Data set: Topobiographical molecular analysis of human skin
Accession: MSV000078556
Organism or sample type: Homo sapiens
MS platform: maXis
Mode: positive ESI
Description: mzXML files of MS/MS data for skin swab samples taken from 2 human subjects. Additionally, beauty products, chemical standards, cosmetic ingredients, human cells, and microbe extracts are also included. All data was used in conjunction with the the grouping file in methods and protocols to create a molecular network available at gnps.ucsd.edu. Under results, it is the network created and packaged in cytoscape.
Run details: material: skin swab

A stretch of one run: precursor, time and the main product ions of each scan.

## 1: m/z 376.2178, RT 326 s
105.034|30%; 111.083|2%; 140.144|2%; 145.104|3%; 149.060|100%; 150.062|14%; 152.070|3%; 334.176|3%; 337.107|4%; 374.311|4%

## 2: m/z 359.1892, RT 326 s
105.034|60%; 106.040|14%; 135.122|7%; 149.059|88%; 150.065|12%; 163.076|100%; 164.078|30%; 321.240|7%; 324.270|7%; 356.276|9%

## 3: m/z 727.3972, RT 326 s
129.070|74%; 155.085|61%; 170.116|53%; 225.165|100%; 285.181|56%; 338.106|79%; 345.208|74%; 367.182|54%; 381.131|72%; 416.058|65%

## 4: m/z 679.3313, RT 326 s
215.180|5%; 274.161|5%; 307.151|5%; 337.104|90%; 338.108|31%; 339.249|9%; 365.135|100%; 365.228|6%; 366.135|22%; 367.145|6%

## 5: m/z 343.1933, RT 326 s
105.034|45%; 106.044|7%; 109.105|8%; 163.075|100%; 164.079|14%; 187.108|6%; 299.178|6%; 316.140|7%; 341.085|7%; 341.269|9%

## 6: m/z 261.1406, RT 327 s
125.094|30%; 155.995|33%; 163.150|33%; 171.097|39%; 178.150|38%; 201.162|30%; 219.118|32%; 225.190|63%; 237.139|36%; 259.281|100%

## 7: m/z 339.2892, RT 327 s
105.036|3%; 305.209|3%; 337.103|100%; 337.232|4%

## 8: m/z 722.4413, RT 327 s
93.070|16%; 155.086|16%; 225.162|17%; 285.185|39%; 345.206|51%; 405.223|25%; 406.226|21%; 585.290|24%; 645.310|100%; 646.321|46%

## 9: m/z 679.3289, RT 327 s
125.057|4%; 189.046|4%; 335.223|5%; 337.105|51%; 337.199|4%; 338.108|13%; 365.136|100%; 366.139|33%; 367.131|8%; 523.178|4%

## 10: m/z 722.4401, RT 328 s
155.085|22%; 169.099|17%; 225.163|56%; 285.184|37%; 345.206|34%; 346.206|17%; 405.230|25%; 585.285|30%; 645.307|100%; 646.305|19%

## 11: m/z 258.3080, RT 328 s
105.034|46%; 119.087|24%; 163.076|100%; 164.076|24%; 171.108|34%; 178.136|27%; 178.998|25%; 186.996|24%; 207.145|25%; 240.272|41%

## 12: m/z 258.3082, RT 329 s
95.082|14%; 105.033|19%; 115.055|13%; 133.084|13%; 163.073|100%; 206.093|15%; 215.121|14%; 225.118|25%; 237.102|13%; 240.267|21%

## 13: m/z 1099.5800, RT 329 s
478.258|69%; 619.297|75%; 679.310|70%; 739.323|99%; 799.358|77%; 859.359|95%; 919.387|74%; 979.411|100%; 1095.511|97%; 1096.504|66%

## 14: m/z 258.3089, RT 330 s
117.091|34%; 120.997|44%; 127.078|34%; 150.136|42%; 163.073|100%; 164.084|42%; 177.158|34%; 189.008|34%; 193.122|39%; 201.128|33%

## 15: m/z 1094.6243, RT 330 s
167.087|65%; 181.094|65%; 193.101|66%; 227.141|81%; 233.131|73%; 261.150|68%; 299.182|98%; 417.243|100%; 740.327|68%; 859.358|92%

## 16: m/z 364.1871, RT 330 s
91.937|42%; 123.121|41%; 148.836|42%; 151.049|39%; 155.103|55%; 163.072|41%; 164.080|70%; 190.948|39%; 323.116|77%; 341.133|100%

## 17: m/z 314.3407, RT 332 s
105.033|30%; 107.038|4%; 149.059|100%; 150.063|15%; 171.134|4%; 277.223|5%; 279.227|7%; 295.221|7%; 296.293|14%; 297.293|7%

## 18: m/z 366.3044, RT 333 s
136.925|42%; 186.037|42%; 195.142|45%; 243.098|65%; 249.150|84%; 267.164|52%; 270.208|44%; 305.109|53%; 348.254|100%; 349.261|53%

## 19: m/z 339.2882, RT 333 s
140.161|4%; 163.075|9%; 200.052|3%; 204.151|3%; 209.118|4%; 256.136|3%; 305.241|4%; 313.254|3%; 337.104|100%; 337.235|16%

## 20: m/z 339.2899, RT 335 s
109.070|3%; 148.123|3%; 163.075|4%; 191.061|3%; 205.077|3%; 319.198|3%; 336.043|3%; 337.105|100%; 337.190|3%; 337.239|4%

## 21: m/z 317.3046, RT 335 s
105.033|14%; 106.036|7%; 149.059|100%; 150.064|17%; 151.065|6%; 155.105|4%; 163.147|4%; 223.231|4%; 236.093|4%; 253.254|7%

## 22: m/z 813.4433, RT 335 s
105.068|57%; 117.069|64%; 131.085|100%; 141.065|51%; 143.084|68%; 166.072|61%; 169.099|91%; 182.106|51%; 311.199|85%; 432.244|57%

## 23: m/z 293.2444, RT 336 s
121.061|47%; 143.090|35%; 149.094|43%; 151.112|100%; 161.130|29%; 223.132|89%; 262.137|30%; 275.204|61%; 277.211|42%; 291.200|43%

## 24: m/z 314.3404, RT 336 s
92.059|4%; 105.034|31%; 149.059|100%; 150.066|13%; 177.061|5%; 263.246|5%; 294.225|9%; 295.224|7%; 296.292|14%; 312.326|7%

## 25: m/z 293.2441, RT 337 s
109.099|18%; 151.111|100%; 152.114|22%; 161.095|23%; 177.126|41%; 275.171|18%; 275.200|45%; 276.208|18%; 277.215|24%; 291.192|20%

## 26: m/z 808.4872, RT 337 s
128.068|23%; 129.067|25%; 131.087|25%; 155.084|23%; 195.117|23%; 371.223|28%; 431.244|45%; 491.261|28%; 731.344|100%; 732.352|45%

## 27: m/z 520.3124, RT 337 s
105.034|26%; 106.037|15%; 117.092|20%; 149.021|14%; 163.075|100%; 221.121|39%; 222.114|16%; 369.143|29%; 427.173|13%; 485.344|11%

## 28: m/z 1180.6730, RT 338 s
117.068|58%; 155.083|53%; 341.211|53%; 383.237|56%; 443.256|54%; 825.371|61%; 885.394|68%; 1005.415|85%; 1065.437|78%; 1125.495|100%

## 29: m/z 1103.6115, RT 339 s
155.071|44%; 243.116|32%; 1043.469|41%; 1043.531|32%; 1045.472|32%; 1082.515|39%; 1099.462|47%; 1099.531|70%; 1100.473|100%; 1101.461|54%

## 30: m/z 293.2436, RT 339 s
91.056|100%; 109.103|89%; 114.091|85%; 133.110|93%; 138.143|93%; 159.105|89%; 163.118|93%; 229.040|93%; 244.958|93%; 278.222|96%

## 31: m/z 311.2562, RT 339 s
95.090|7%; 121.063|7%; 136.954|7%; 149.055|8%; 171.099|10%; 211.137|9%; 275.197|13%; 293.212|100%; 294.217|16%; 309.153|8%

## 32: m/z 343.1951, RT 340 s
105.032|32%; 106.043|7%; 149.057|9%; 163.076|100%; 164.080|26%; 208.119|6%; 246.198|6%; 267.187|6%; 300.162|6%; 341.111|6%

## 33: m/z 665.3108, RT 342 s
258.158|5%; 335.216|5%; 337.102|49%; 338.108|13%; 351.119|100%; 352.122|20%; 461.281|5%; 506.294|5%; 539.314|5%; 650.315|5%

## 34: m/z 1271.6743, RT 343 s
851.378|45%; 971.425|43%; 1092.470|46%; 1151.485|100%; 1152.499|76%; 1153.480|44%; 1211.509|65%; 1212.508|90%; 1213.508|41%; 1268.573|47%

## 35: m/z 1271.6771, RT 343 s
245.124|38%; 469.267|54%; 851.380|62%; 911.395|63%; 971.431|63%; 1091.469|83%; 1092.460|48%; 1151.490|100%; 1211.499|80%; 1212.520|60%

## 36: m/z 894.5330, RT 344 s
141.066|49%; 169.101|75%; 197.133|41%; 277.195|71%; 337.215|67%; 397.238|44%; 517.282|58%; 518.287|42%; 817.383|100%; 819.396|44%

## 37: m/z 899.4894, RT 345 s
93.068|59%; 105.067|82%; 117.073|100%; 143.084|58%; 181.098|62%; 277.196|70%; 337.217|59%; 338.218|69%; 599.278|59%; 819.389|79%

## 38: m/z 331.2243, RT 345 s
105.034|28%; 106.036|6%; 134.099|4%; 149.059|100%; 150.064|13%; 226.134|5%; 229.161|4%; 239.235|6%; 287.154|6%; 311.143|5%

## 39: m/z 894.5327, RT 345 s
153.067|28%; 167.081|33%; 205.101|32%; 233.133|32%; 337.221|54%; 517.279|67%; 599.271|30%; 659.337|26%; 817.384|100%; 818.387|27%

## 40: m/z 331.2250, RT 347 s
105.034|31%; 125.097|5%; 149.059|100%; 150.062|16%; 179.149|4%; 209.116|4%; 226.184|4%; 289.152|6%; 315.101|5%; 323.178|5%

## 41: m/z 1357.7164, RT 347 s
221.136|47%; 937.397|39%; 1178.511|47%; 1179.485|51%; 1237.520|100%; 1238.524|54%; 1297.533|71%; 1298.544|81%; 1299.567|61%; 1354.609|39%

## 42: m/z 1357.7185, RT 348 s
251.149|34%; 255.116|32%; 295.166|30%; 795.384|43%; 1117.472|60%; 1177.505|71%; 1178.506|59%; 1237.525|36%; 1297.535|100%; 1298.539|51%

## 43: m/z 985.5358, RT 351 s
207.120|62%; 303.206|74%; 445.242|77%; 565.278|100%; 625.296|86%; 626.303|64%; 745.335|74%; 805.352|67%; 981.460|67%; 982.470|77%

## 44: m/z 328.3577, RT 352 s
105.034|7%; 149.060|11%; 239.239|6%; 280.296|12%; 285.066|8%; 292.302|7%; 293.209|8%; 293.301|7%; 310.310|100%; 311.311|37%

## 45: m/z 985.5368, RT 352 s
91.053|56%; 145.098|60%; 183.120|74%; 221.134|63%; 274.168|60%; 363.229|57%; 505.255|86%; 625.303|76%; 805.369|100%; 982.487|88%

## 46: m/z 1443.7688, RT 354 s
181.101|36%; 963.447|30%; 1263.539|40%; 1323.578|75%; 1324.564|85%; 1358.541|28%; 1383.583|100%; 1384.583|47%; 1385.565|28%; 1385.606|35%

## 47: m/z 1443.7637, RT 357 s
419.229|40%; 1204.521|40%; 1323.568|100%; 1324.569|53%; 1325.581|47%; 1383.577|98%; 1384.591|97%; 1439.649|53%; 1440.664|48%; 1441.666|37%

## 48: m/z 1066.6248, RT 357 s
107.084|38%; 117.070|41%; 171.118|39%; 181.101|39%; 192.089|42%; 329.227|84%; 771.353|58%; 831.392|42%; 989.465|100%; 990.464|48%

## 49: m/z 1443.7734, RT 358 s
1263.523|36%; 1323.567|100%; 1324.562|47%; 1325.574|65%; 1383.582|91%; 1384.584|76%; 1385.576|42%; 1438.622|39%; 1439.648|74%; 1440.667|41%

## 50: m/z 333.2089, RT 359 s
105.033|20%; 121.069|4%; 149.059|100%; 150.062|12%; 151.068|4%; 167.165|4%; 253.211|6%; 291.198|5%; 313.327|3%; 331.184|5%

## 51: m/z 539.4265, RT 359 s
133.086|27%; 165.093|19%; 337.106|22%; 474.785|22%; 505.361|22%; 530.853|100%; 531.350|38%; 533.329|51%; 533.833|35%; 534.331|28%

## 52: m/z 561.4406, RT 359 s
133.083|69%; 277.220|66%; 291.196|61%; 345.189|65%; 543.399|66%; 552.869|90%; 553.367|95%; 553.871|52%; 555.346|100%; 559.318|50%

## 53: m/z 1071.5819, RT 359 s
143.085|53%; 183.117|45%; 197.134|42%; 299.171|55%; 330.228|51%; 389.245|92%; 711.336|100%; 831.378|78%; 891.397|82%; 1068.503|82%

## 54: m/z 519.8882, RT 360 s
233.189|28%; 453.282|37%; 495.253|36%; 508.836|73%; 509.335|68%; 509.838|32%; 511.318|58%; 517.349|90%; 517.853|100%; 518.353|51%

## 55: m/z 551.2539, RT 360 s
105.034|42%; 149.059|100%; 150.064|16%; 193.085|80%; 194.090|9%; 277.148|7%; 337.112|9%; 338.106|12%; 341.102|11%; 385.120|7%

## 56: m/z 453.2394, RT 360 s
121.062|75%; 133.085|85%; 134.090|92%; 144.076|79%; 209.112|81%; 221.139|75%; 232.127|96%; 277.213|73%; 304.192|96%; 389.212|100%

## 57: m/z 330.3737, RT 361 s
105.034|36%; 105.072|6%; 127.082|6%; 149.060|100%; 149.137|8%; 150.060|15%; 294.312|13%; 295.238|6%; 312.324|28%; 313.324|21%

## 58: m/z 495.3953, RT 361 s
121.063|33%; 133.084|34%; 183.099|31%; 289.156|23%; 337.106|35%; 431.267|55%; 486.822|100%; 487.328|35%; 489.303|37%; 489.805|28%

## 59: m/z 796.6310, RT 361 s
107.085|34%; 121.065|33%; 133.088|27%; 149.096|31%; 149.978|22%; 165.092|23%; 233.190|100%; 417.204|21%; 779.505|39%; 794.488|22%

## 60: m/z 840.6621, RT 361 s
121.063|94%; 166.036|62%; 233.192|75%; 259.200|56%; 358.980|56%; 494.278|73%; 594.633|60%; 718.843|58%; 823.538|100%; 824.544|85%
